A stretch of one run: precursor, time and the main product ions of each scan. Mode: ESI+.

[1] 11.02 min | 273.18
```
121.0878:0.042
123.0151:0.023
125.0594:0.079
134.8753:0.035
139.0449:0.049
144.9997:0.031
149.0007:0.259
151.0383:0.034
156.8974:0.202
161.0905:0.024
167.0371:0.901
171.1006:0.060
173.0766:0.087
174.9868:0.054
184.9676:0.408
188.9545:0.182
195.0161:0.052
197.1357:0.142
199.0189:0.070
201.0731:0.136
202.0537:0.022
211.1729:0.217
212.9331:0.173
213.9415:0.027
215.2546:0.035
217.0663:0.103
227.0866:0.297
229.0858:0.059
231.0101:0.076
237.1903:0.060
241.1027:0.120
243.1684:0.030
244.9995:0.211
255.0365:1.000
256.0578:0.067
258.0981:0.100
```

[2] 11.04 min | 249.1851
```
108.9583:0.028
118.9651:0.043
134.9881:0.020
147.0217:0.024
160.9798:0.072
162.9739:0.060
167.0459:0.027
171.0427:0.036
173.0953:0.150
174.9514:0.140
185.0672:0.021
186.9718:0.059
189.0500:0.296
191.1032:0.037
192.9919:0.071
203.0205:0.168
205.1487:0.060
207.1434:0.205
212.9881:0.161
217.0618:0.020
221.0610:0.054
230.9996:1.000
231.9190:0.037
```

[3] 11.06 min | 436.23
```
190.0819:0.020
234.9966:0.202
273.0000:0.030
306.0383:0.068
322.2857:0.023
338.0963:0.029
349.1848:0.022
352.0070:0.023
354.0023:0.020
362.1753:0.046
372.2529:0.028
386.1786:0.024
389.8567:0.091
400.2762:0.043
401.0291:0.037
403.9578:0.024
408.1196:0.279
417.9418:1.000
419.1787:0.096
427.0428:0.146
```

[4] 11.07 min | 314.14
```
137.9204:0.143
165.9355:0.259
254.0748:0.024
267.9173:0.211
278.0506:0.026
281.9956:0.025
284.9371:0.049
286.1179:0.035
295.9824:1.000
297.2285:0.022
```

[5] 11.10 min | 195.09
```
68.9868:0.024
80.8999:0.047
82.9491:0.075
88.9934:0.069
92.9728:0.081
94.9912:0.230
108.8753:0.398
110.0833:0.026
110.9206:1.000
121.0129:0.071
123.0747:0.050
124.9215:0.029
132.9118:0.136
135.0416:0.583
136.9985:0.043
137.8967:0.792
139.0569:0.104
149.0055:0.650
150.9987:0.127
152.9751:0.076
158.9543:0.071
162.9796:0.298
165.0210:0.040
167.0336:0.568
176.9746:0.935
179.9016:0.118
```

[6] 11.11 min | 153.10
```
80.9558:0.031
82.8809:0.472
84.0329:0.044
92.9615:0.111
94.9552:0.066
106.9595:0.039
109.0606:0.162
110.9987:0.194
120.9840:0.242
124.9685:0.188
134.9038:1.000
136.0869:0.217
```

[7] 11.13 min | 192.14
```
97.8684:0.026
116.0392:0.031
118.9473:0.255
155.9258:0.105
159.8804:0.041
174.0113:1.000
174.9545:0.034
```

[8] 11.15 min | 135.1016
```
70.9167:0.043
89.9164:0.229
93.0314:0.172
107.0085:1.000
116.9651:0.170
```

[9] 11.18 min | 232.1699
```
98.0014:0.050
99.0010:0.060
99.9147:0.027
104.0077:0.034
113.9114:0.028
119.0501:0.042
119.9336:0.062
126.0523:0.031
127.0494:0.056
127.8819:0.055
145.9890:0.055
147.0543:0.040
147.9167:0.094
160.0809:0.171
172.1332:0.021
173.9565:0.053
175.0772:0.078
175.9759:0.220
178.0002:0.135
187.9860:0.230
189.0681:0.022
190.0680:0.051
191.1392:0.063
191.9555:0.164
192.8144:0.035
206.0233:0.251
216.0307:0.459
216.9637:1.000
```

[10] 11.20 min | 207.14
```
71.8936:0.114
88.9628:0.118
95.0291:0.082
101.1332:0.028
104.8663:0.054
107.0479:0.042
121.0476:0.106
123.1534:0.076
125.0246:0.048
129.0860:0.120
130.9993:0.078
131.8453:0.032
132.9804:0.350
135.0993:0.052
136.9543:0.097
143.0561:0.048
144.9545:0.173
146.9483:0.196
148.9418:0.189
149.9202:0.032
150.9449:0.522
161.0527:0.266
162.0504:0.026
165.0824:0.508
170.9707:0.075
174.9047:0.130
178.8956:0.227
188.9660:1.000
189.9293:0.064
190.9352:0.079
191.8866:0.061
```

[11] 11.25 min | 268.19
```
90.8665:0.023
109.0339:0.022
109.9888:0.036
115.9142:0.033
140.9906:0.034
146.0062:0.029
146.9205:0.036
154.2030:0.049
156.9880:0.078
158.8767:0.028
171.2083:0.022
182.7791:0.029
186.9802:0.038
189.0076:0.056
190.0395:0.082
190.9242:0.025
192.9409:0.021
197.2074:0.024
199.9182:0.046
208.1889:0.090
208.9364:0.059
212.2398:0.064
212.8634:0.029
219.1733:0.040
222.1512:0.055
224.1455:0.055
225.1008:0.038
226.1016:0.184
233.1105:0.393
235.9238:0.064
237.0131:0.157
240.0685:0.162
241.1153:0.259
250.0462:0.863
250.9814:1.000
253.1052:0.045
```

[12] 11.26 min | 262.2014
```
146.9054:0.051
172.9435:0.029
175.0210:0.023
175.9729:0.040
178.8907:0.030
187.1779:0.040
190.0360:0.025
190.9894:0.035
200.0374:0.067
201.9671:0.041
204.0880:0.110
206.0423:0.024
208.1493:0.123
218.0820:0.061
219.1102:0.102
220.1388:0.031
221.0841:0.022
221.8728:0.077
228.0963:0.083
229.0690:0.091
233.0123:0.046
236.0031:0.168
246.0206:1.000
246.9880:0.624
258.7850:0.024
```

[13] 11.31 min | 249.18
```
119.0826:0.025
121.0908:0.030
147.0512:0.037
161.0218:0.041
162.9156:0.038
170.9170:0.034
173.0768:0.086
174.9526:0.161
177.0465:0.024
186.9308:0.024
188.9158:0.166
190.9546:0.050
193.0894:0.039
203.0982:0.131
204.9918:0.051
207.0606:0.144
213.1423:0.084
217.2408:0.026
220.9632:0.067
222.1684:0.028
231.0020:1.000
232.0306:0.070
```

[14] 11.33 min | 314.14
```
137.9980:0.075
146.0835:0.024
165.9397:0.427
228.9938:0.046
240.1069:0.046
251.9732:0.030
254.1741:0.036
258.0342:0.028
267.9958:0.252
270.2422:0.053
272.1087:0.048
279.1225:0.065
282.2139:0.046
285.0280:0.059
286.1172:0.030
295.9816:1.000
297.0844:0.103
```

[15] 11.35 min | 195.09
```
88.9230:0.062
94.9603:0.079
96.9367:0.033
104.8663:0.035
106.8502:0.065
109.0312:0.078
110.8746:0.310
121.0585:0.049
125.0257:0.041
132.9995:0.134
134.9293:0.312
135.9255:0.020
137.8282:0.629
149.0593:0.516
150.9973:0.144
152.8910:0.190
162.8615:0.254
164.9667:0.024
166.8965:0.309
176.9817:1.000
178.1092:0.069
180.0234:0.045
```

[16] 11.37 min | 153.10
```
56.9504:0.059
58.9167:0.023
68.9203:0.085
77.0000:0.027
81.1127:0.067
82.9514:0.842
83.9275:0.072
92.9923:0.144
94.9328:0.098
106.8540:0.201
109.0563:0.209
110.8545:0.255
120.9410:0.886
122.9256:0.057
125.0989:0.433
135.0072:1.000
135.9632:0.756
```

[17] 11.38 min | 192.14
```
115.9098:0.029
118.8963:0.269
145.9632:0.025
155.9571:0.174
159.8134:0.057
174.0295:1.000
174.8978:0.063
```

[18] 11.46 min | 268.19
```
129.0214:0.037
132.9507:0.028
148.0823:0.021
149.0246:0.056
157.0124:0.105
178.1042:0.082
183.0880:0.056
193.8607:0.086
195.0525:0.074
208.1407:0.068
208.9995:0.026
212.8347:0.021
221.2100:0.067
222.0620:0.041
223.1199:0.100
224.0699:0.023
225.0408:0.054
226.0647:0.169
233.0379:0.548
236.1212:0.036
237.0547:0.141
238.1416:0.054
240.0785:0.118
250.0099:0.565
251.0559:1.000
253.0815:0.083
```

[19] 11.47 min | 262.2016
```
146.0658:0.028
147.0679:0.037
158.8682:0.022
191.0103:0.098
191.8681:0.020
198.9474:0.023
200.1364:0.061
204.1274:0.237
208.0151:0.082
218.1589:0.060
218.9752:0.123
221.8790:0.133
228.1683:0.080
229.0623:0.052
231.9917:0.023
235.9725:0.035
246.0987:1.000
247.0027:0.584
248.9817:0.029
```

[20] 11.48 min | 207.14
```
72.0045:0.208
73.0345:0.035
83.0051:0.029
88.9487:0.355
94.9585:0.058
97.0374:0.025
104.8817:0.031
109.0348:0.096
111.1193:0.059
114.9038:0.079
119.1140:0.130
121.0593:0.075
129.0675:0.137
133.0480:0.417
135.0620:0.176
137.0518:0.361
145.1051:0.201
147.0636:0.361
149.0102:0.444
150.9832:0.896
156.2009:0.023
156.9869:0.050
159.0578:0.036
160.9189:0.487
162.9756:0.179
165.0193:1.000
171.0183:0.226
174.9825:0.178
176.0004:0.036
178.1174:0.032
179.0337:0.721
180.1319:0.024
189.0127:0.994
189.9798:0.155
191.0073:0.216
191.8941:0.209
```

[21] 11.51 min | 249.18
```
94.9856:0.021
99.0633:0.021
135.1095:0.020
151.0321:0.056
161.0020:0.050
171.1460:0.032
174.9331:0.137
186.9242:0.038
189.0311:0.204
191.0289:0.067
192.9774:0.052
203.0097:0.095
205.0754:0.047
206.9582:0.081
213.0725:0.062
221.1166:0.101
231.0101:1.000
231.8716:0.120
```

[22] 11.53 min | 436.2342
```
231.0703:0.026
235.0462:0.025
264.1736:0.052
266.0729:0.024
266.8699:0.022
279.3201:0.032
280.1744:0.055
281.2271:0.040
287.2649:0.032
290.9179:0.025
294.1655:0.027
303.1565:0.038
311.0465:0.047
320.1635:0.025
335.0750:0.022
341.1094:0.034
342.2234:0.054
351.3124:0.034
362.1172:0.171
365.0424:0.029
368.1156:0.031
372.3506:0.070
374.3221:0.037
385.8756:0.024
390.4499:0.038
392.1700:0.057
399.0764:0.033
400.1142:0.024
400.9757:0.043
404.2424:0.069
408.4680:0.111
418.1306:1.000
418.8569:0.164
427.0536:0.121
```

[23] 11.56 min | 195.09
```
89.0142:0.180
97.0554:0.043
107.0538:0.073
110.0069:0.065
110.9693:0.099
116.9534:0.023
120.9715:0.113
130.8501:0.048
132.8259:0.161
135.0053:0.208
136.1719:0.032
137.0342:0.035
137.9005:1.000
139.0466:0.084
149.0425:0.247
151.0055:0.070
152.9425:0.097
154.0620:0.022
159.2077:0.023
163.0226:0.299
166.9735:0.861
176.9380:0.678
178.1584:0.021
```

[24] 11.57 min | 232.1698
```
85.9018:0.031
95.0519:0.044
95.9115:0.103
97.9716:0.077
98.9238:0.069
110.0242:0.033
113.0216:0.151
114.0825:0.155
119.0567:0.051
119.9990:0.115
121.1272:0.037
124.0920:0.040
126.0601:0.084
126.9698:0.192
127.9302:0.099
134.1714:0.040
136.1313:0.038
147.9687:0.136
148.9925:0.031
150.0001:0.054
160.0219:0.068
162.1073:0.034
164.0242:0.039
174.0179:0.095
175.0425:0.087
175.9507:0.131
177.2051:0.071
177.9859:0.213
188.0511:0.191
189.9505:0.073
190.9603:0.229
191.9830:1.000
202.0872:0.052
206.1149:0.084
216.0642:0.596
216.9035:0.512
```

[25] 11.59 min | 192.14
```
115.8548:0.033
118.8841:0.298
155.9466:0.147
159.9279:0.050
174.0184:1.000
174.8536:0.051
176.9759:0.033
```

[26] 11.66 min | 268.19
```
113.0465:0.022
116.0020:0.072
141.9266:0.052
144.8760:0.020
157.0256:0.174
157.9550:0.032
162.0562:0.097
169.2082:0.021
169.9811:0.025
172.1445:0.049
176.0009:0.026
183.0103:0.129
184.9626:0.033
190.1129:0.030
190.9541:0.047
193.9507:0.027
195.8734:0.021
200.9958:0.044
209.9605:0.040
212.0240:0.061
214.1730:0.024
215.1625:0.052
221.9253:0.219
224.2151:0.055
226.0932:0.067
232.0264:0.048
233.0865:1.000
236.1553:0.059
236.7356:0.072
237.9684:0.057
239.1602:0.057
240.0279:0.094
247.8218:0.065
250.1681:0.673
250.9991:0.695
252.9038:0.095
```

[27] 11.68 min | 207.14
```
71.8834:0.406
80.1164:0.040
88.8623:0.286
95.0871:0.032
109.0733:0.038
111.1168:0.028
120.0239:0.033
124.8936:0.024
129.0252:0.202
130.9498:0.151
133.0318:0.382
134.9550:0.044
135.8767:0.025
137.0810:0.164
138.9663:0.083
142.8959:0.068
145.0173:0.220
147.0177:0.439
151.0250:0.975
160.9568:0.236
163.0683:0.091
164.9524:0.864
171.0710:0.053
174.9844:0.319
177.0606:0.046
179.0621:0.287
179.9563:0.039
188.9867:1.000
189.9646:0.036
191.0066:0.139
192.0415:0.129
```

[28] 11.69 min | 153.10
```
69.0858:0.094
78.8755:0.037
81.0261:0.066
82.8735:0.280
83.9929:0.246
92.9984:0.181
94.9915:0.220
97.0442:0.044
106.9537:0.200
109.0746:0.151
110.9426:0.182
120.9521:0.472
125.0888:0.081
135.0180:1.000
135.9274:0.291
```

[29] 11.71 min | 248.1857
```
133.1349:0.021
147.1100:0.053
161.0128:0.076
171.0102:0.033
173.1644:0.078
175.0600:0.130
185.1362:0.024
189.1113:0.202
191.0371:0.063
192.9296:0.089
202.9862:0.070
205.0592:0.048
206.9790:0.141
213.0321:0.089
221.1344:0.059
230.9911:1.000
232.0590:0.079
233.7920:0.022
```

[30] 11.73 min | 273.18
```
95.0277:0.026
108.9608:0.057
122.8793:0.088
138.9823:0.026
149.0018:0.041
166.9194:0.104
177.0517:0.031
179.0282:0.222
185.0910:0.047
195.0021:0.028
197.0329:0.313
209.0802:0.042
211.0920:0.049
212.8957:0.035
215.0250:0.037
226.9390:0.126
230.9134:0.028
245.0934:0.036
254.9492:1.000
```

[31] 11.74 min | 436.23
```
147.0868:0.022
234.0675:0.035
235.1211:0.022
244.0007:0.023
273.1648:0.020
282.1591:0.048
311.0900:0.058
346.2852:0.021
351.4032:0.032
356.1998:0.028
358.2365:0.037
362.2479:0.032
371.9974:0.025
376.0063:0.106
378.1780:0.061
381.3669:0.025
383.3445:0.042
390.0772:0.049
392.1508:0.065
394.1169:0.050
400.1890:0.148
401.0716:0.071
404.2817:0.062
408.1559:0.184
418.1259:1.000
419.1338:0.359
427.1236:0.105
```

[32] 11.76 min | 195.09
```
89.0350:0.046
90.9952:0.021
95.0373:0.052
96.9244:0.026
108.9889:0.032
111.0334:0.037
123.9684:0.031
125.0764:0.101
133.0377:0.112
135.0892:0.243
136.0491:0.034
136.9901:0.022
137.9277:0.938
138.8609:0.061
148.9311:0.146
150.8233:0.059
153.0834:0.115
162.8891:0.187
164.9446:0.080
166.9026:1.000
176.9687:0.868
```

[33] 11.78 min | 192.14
```
98.0214:0.027
115.9625:0.030
118.8842:0.198
155.9604:0.134
159.9391:0.037
173.9876:1.000
174.9056:0.034
```

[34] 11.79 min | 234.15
```
83.9815:0.032
90.8799:0.547
98.0401:0.047
104.8540:0.267
106.0155:0.148
112.9440:0.064
113.8772:0.062
119.9028:0.063
120.9910:0.070
122.0043:0.057
123.8931:0.044
132.1146:0.045
132.9131:0.048
134.9067:0.041
136.9252:0.036
138.0094:0.035
141.9645:0.134
146.0104:0.092
147.0258:0.042
147.9118:0.228
149.9518:0.089
160.0909:0.089
171.9132:0.076
174.8659:0.094
176.0404:0.145
177.9140:0.212
188.0244:0.394
190.0706:0.154
191.0460:0.161
191.9578:1.000
196.9777:0.060
201.9099:0.120
205.9637:0.149
216.0754:0.896
216.9930:0.829
219.0599:0.120
```

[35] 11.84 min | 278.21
```
178.1571:0.042
182.9614:0.023
191.0522:0.024
192.1238:0.026
192.8281:0.043
202.1401:0.028
203.9582:0.025
209.9351:0.114
222.1281:0.064
232.1214:0.098
235.0743:0.127
236.0306:1.000
242.9488:0.025
246.2077:0.027
249.0062:0.064
249.9683:0.074
260.0862:0.285
261.0125:0.039
263.0888:0.057
```

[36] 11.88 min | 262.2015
```
120.0947:0.045
144.9719:0.035
150.9008:0.026
160.0393:0.020
161.0624:0.027
166.0064:0.022
176.1198:0.031
180.0694:0.036
180.9135:0.023
187.1092:0.030
190.1909:0.034
190.8352:0.104
199.8208:0.043
201.0330:0.089
202.0104:0.042
204.0432:0.033
204.8471:0.026
208.0851:0.115
218.0579:0.152
218.9927:0.126
219.7897:0.027
221.2415:0.022
221.9636:0.217
222.9886:0.037
229.0443:0.100
230.0976:0.034
235.8298:0.057
245.9746:1.000
246.9766:0.252
248.9686:0.036
```

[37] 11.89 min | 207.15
```
71.8778:0.220
88.9870:0.117
100.9305:0.075
108.9995:0.049
116.9541:0.038
119.0028:0.058
120.9969:0.060
122.9062:0.122
129.0526:0.207
130.8332:0.031
132.9245:0.566
134.9640:0.100
137.0637:0.083
145.0014:0.194
147.0461:0.281
147.8891:0.023
148.9402:0.076
150.9321:0.961
160.9997:0.373
162.1754:0.042
163.0378:0.051
164.9972:0.543
174.8830:0.268
178.9428:0.252
188.9331:1.000
190.0605:0.057
190.8849:0.222
191.9238:0.046
```

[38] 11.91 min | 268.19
```
90.8776:0.033
108.9573:0.039
115.8579:0.066
147.8179:0.044
155.8971:0.058
156.9507:0.091
162.0581:0.049
165.9651:0.026
170.0513:0.077
173.9965:0.032
181.8831:0.069
190.0217:0.037
194.0796:0.035
198.1173:0.033
201.0503:0.026
206.0322:0.028
206.9620:0.030
207.7660:0.115
209.0413:0.057
212.0564:0.324
215.0414:0.075
216.1245:0.038
220.1228:0.026
222.0782:0.249
222.9611:0.028
225.2652:0.225
226.0536:0.223
232.0184:0.117
233.1446:1.000
236.0360:0.059
237.0569:0.223
238.8647:0.028
240.0783:0.096
250.0600:0.986
251.0976:0.879
252.9747:0.125
```

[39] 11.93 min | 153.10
```
71.0368:0.055
81.0292:0.185
82.9341:1.000
83.8912:0.309
95.0031:0.532
96.9983:0.078
108.8869:0.350
111.0822:0.325
120.8916:0.857
123.0833:0.027
124.9370:0.179
134.9904:0.672
135.8385:0.704
136.9869:0.162
```

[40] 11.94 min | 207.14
```
71.9987:0.136
72.8916:0.076
88.9998:0.237
92.8780:0.021
105.1182:0.043
109.0675:0.023
116.9837:0.042
119.0164:0.083
121.8605:0.024
122.9533:0.086
129.0957:0.179
130.9935:0.112
133.0331:0.527
136.9201:0.078
142.9612:0.029
145.0739:0.298
147.0912:0.293
148.8962:0.065
150.9815:0.885
160.9285:0.341
161.9456:0.072
162.8963:0.094
163.9850:0.038
164.9403:0.636
171.0465:0.141
173.1218:0.021
174.0273:0.023
174.8244:0.111
178.9532:0.347
189.0042:1.000
190.0096:0.037
190.9684:0.105
192.0310:0.109
```

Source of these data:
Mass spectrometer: LTQ Orbitrap XL
Preparation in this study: LC-HRMS/MS on LTQ Orbitrap XL, positive electrospray ionization mode.
Study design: Non-target screening of polar organic contaminants in Swiss wastewater effluent using high resolution MS/MS.
Material: wastewater effluent
Method: positive mode, LTQ Orbitrap XL
Data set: Characterising Swiss Wastewater with HR-MS/MS 2014
Keywords: Wastewater effluent
